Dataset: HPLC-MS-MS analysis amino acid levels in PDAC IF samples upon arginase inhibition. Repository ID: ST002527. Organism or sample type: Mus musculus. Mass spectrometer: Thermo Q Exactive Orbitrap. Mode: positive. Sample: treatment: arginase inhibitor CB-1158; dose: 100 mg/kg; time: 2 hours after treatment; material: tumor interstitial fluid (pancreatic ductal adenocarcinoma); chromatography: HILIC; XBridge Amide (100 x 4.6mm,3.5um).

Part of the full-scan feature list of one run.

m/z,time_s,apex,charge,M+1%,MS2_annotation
112.0504,455,1.1e6,1,5,
139.1188,456,1.5e8,1,0,
146.1649,456,1.3e7,1,8,
86.0963,456,1.1e7,-,-,
138.1156,456,4.9e6,-,-,
282.0482,456,2.0e6,1,14,
129.1385,456,1.4e6,1,7,
266.0744,456,9.0e5,-,-,
92.1101,458,8.7e6,-,-,
134.1173,459,2.0e6,1,8,
79.9896,462,2.0e6,1,2,
203.2227,463,4.6e6,-,-,
64.0159,463,3.3e6,-,-,
262.1644,463,1.8e6,1,11,
105.0422,463,1.8e6,-,-,
158.1172,463,8.9e5,1,9,
156.0717,465,7.7e7,-,-,
150.0581,465,6.6e7,1,6,Methionine; C5H11NO2S [M+H]+
138.0484,465,8.0e6,-,-,
133.0316,465,7.8e6,1,5,
155.0685,465,3.4e6,-,-,
158.0676,465,3.4e6,-,-,
109.0632,465,1.4e6,-,-,
263.2436,465,1.1e6,1,15,
104.0527,465,1.1e6,1,4,
162.0757,465,1.0e6,-,-,
216.0095,465,9.6e5,-,-,
320.3011,465,8.8e5,1,14,
209.9957,465,8.7e5,-,-,
200.0355,465,8.6e5,-,-,
118.0815,466,2.5e6,-,-,
257.1467,467,7.0e6,1,9,
273.1206,467,4.4e6,1,10,
118.0860,469,4.0e8,1,0,
176.1390,469,6.0e7,1,7,
156.0420,469,5.2e7,1,5,
140.0680,469,3.6e7,1,5,
119.0894,469,2.0e7,1,2,
181.0281,469,8.3e6,-,-,
144.1017,469,6.8e6,1,6,
